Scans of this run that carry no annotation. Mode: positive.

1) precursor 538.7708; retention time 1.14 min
mz,intensity
461.7316,30
293.0969,22
281.1463,26
280.0766,28
261.1333,27
252.1207,42
243.1171,36
231.0796,27
155.0542,100
127.0564,24

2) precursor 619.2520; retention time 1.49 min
mz,intensity
617.2704,56
470.1357,53
374.1068,100
256.1488,52
245.0601,67
217.0692,69
201.0594,51
186.1023,53
133.0317,51
129.0349,53

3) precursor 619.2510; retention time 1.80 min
mz,intensity
487.1932,85
486.2108,80
475.9902,85
374.1152,100
324.1205,81
252.0954,86
245.0598,85
215.1250,79
140.0385,85
133.0271,81

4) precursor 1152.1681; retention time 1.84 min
mz,intensity
699.8531,13
561.1285,11
448.1319,12
354.0960,11
339.1623,12
243.0367,11
231.1505,100
229.1300,32
228.0688,13
175.1006,12

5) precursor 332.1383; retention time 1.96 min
mz,intensity
239.0580,16
226.1005,16
149.0324,100
146.0342,14
132.0725,14
132.0519,13
130.0375,13
121.0775,13
110.0410,13
104.9995,74

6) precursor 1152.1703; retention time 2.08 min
mz,intensity
921.9901,22
674.1770,16
233.1316,21
232.1570,23
231.2063,15
231.1504,100
230.8939,16
229.1368,80
195.8753,15
105.9362,15

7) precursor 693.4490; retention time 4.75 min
mz,intensity
693.4446,100
631.4600,16
560.4076,14
437.2071,12
373.2281,14
371.2068,12
270.1241,12
175.0953,15
157.1155,13
110.0362,12

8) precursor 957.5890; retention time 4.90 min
mz,intensity
957.5788,17
542.2281,6
491.2858,42
490.2837,100
468.3027,11
432.2087,6
431.2089,25
230.1296,5
184.0507,13
146.9574,5

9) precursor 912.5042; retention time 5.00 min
mz,intensity
516.3046,3
496.3256,7
496.2691,7
495.3221,51
494.3844,3
494.3175,100
337.2677,4
311.2475,4
253.0934,4
184.0499,16

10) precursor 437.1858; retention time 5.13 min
mz,intensity
437.1871,100
391.1274,10
303.1064,33
299.2407,16
242.8940,10
187.0283,9
147.9786,10
136.0576,10
129.0710,15
98.9481,11

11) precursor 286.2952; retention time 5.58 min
mz,intensity
269.2871,32
268.3203,27
268.2821,100
268.2484,13
252.9335,11
209.0616,10
196.1390,15
170.8873,10
154.1362,12
95.0494,11

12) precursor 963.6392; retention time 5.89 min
mz,intensity
546.3425,27
483.3206,61
482.3161,100
465.3045,33
464.3109,56
421.2619,43
367.3054,31
342.2940,28
341.2931,49
184.0476,24

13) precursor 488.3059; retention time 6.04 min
mz,intensity
488.3011,13
447.2713,8
446.2667,24
445.2629,100
427.2435,12
261.1464,8
226.2326,9
194.9812,11
176.9682,41
120.9365,11

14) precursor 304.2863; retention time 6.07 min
mz,intensity
304.2854,100
284.8639,5
274.1355,5
203.0858,5
198.0652,6
196.1700,5
185.0974,5
113.0282,5
80.0118,21
79.8937,6

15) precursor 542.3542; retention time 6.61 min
mz,intensity
501.3214,52
500.3142,29
499.3094,100
483.3111,27
483.2697,17
419.3399,17
283.2475,25
176.9695,71
167.1167,17
120.9349,29

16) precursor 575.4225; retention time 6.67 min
mz,intensity
575.4244,100
573.2975,22
463.2977,28
394.4409,13
333.1516,15
298.2938,19
274.0663,13
271.1449,13
184.0466,16
121.0687,13

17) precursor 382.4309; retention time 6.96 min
mz,intensity
382.4325,100
380.2742,9
368.8628,8
270.3027,8
264.2494,9
193.0996,8
130.1307,8
122.0751,11
101.0269,10
95.0535,10

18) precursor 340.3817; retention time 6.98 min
mz,intensity
340.3839,100
338.3321,17
322.3121,7
297.1427,8
296.3217,7
184.0526,10
140.0197,9
133.0501,9
128.0273,7
93.0382,8

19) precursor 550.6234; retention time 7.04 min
mz,intensity
550.6227,78
314.3120,10
313.3079,20
298.2915,16
297.2831,22
296.2811,100
295.2946,16
268.2817,9
266.3023,6
266.2676,11

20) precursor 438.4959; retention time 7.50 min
mz,intensity
438.4947,100
436.7378,4
243.2745,4
242.2640,4
214.2365,5
187.1998,4
186.1955,10
173.9633,4
154.9821,4
89.0235,4

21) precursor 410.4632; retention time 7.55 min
mz,intensity
410.4641,100
253.0656,5
242.2634,13
216.8813,5
214.2309,5
214.0068,6
207.0691,5
188.9913,5
184.0482,6
158.1266,5

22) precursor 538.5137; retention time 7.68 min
mz,intensity
536.5642,12
308.1689,10
282.2619,15
272.9517,10
266.2547,10
265.2531,27
264.2517,100
253.2550,12
252.2501,24
104.0757,10

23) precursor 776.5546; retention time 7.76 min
mz,intensity
776.5550,8
774.6218,13
773.6133,15
478.3247,8
361.2585,8
339.2715,8
186.0541,9
185.0554,14
184.0505,100
124.9700,14

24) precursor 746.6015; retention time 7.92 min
mz,intensity
744.5733,15
675.6900,15
592.3093,15
371.2142,15
185.0540,16
184.0898,14
184.0502,100
183.8417,15
157.1404,16
120.0481,14

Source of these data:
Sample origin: Homo sapiens
Acquired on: maXis
Preparation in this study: Sputum thawed, extracted with ethyl acetate/methanol or ethanol, diluted in methanol with ampicillin standard; UPLC Kinetex C18 column, 0.1% formic acid water/acetonitrile gradient, Bruker maXis impact qTOF.
Sample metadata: material: sputum; method: C18 reversed-phase, positive ESI, maXis qTOF
Data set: Cross Sectional CF Sputum Samples
Keywords: cystic fibrosis, sputum
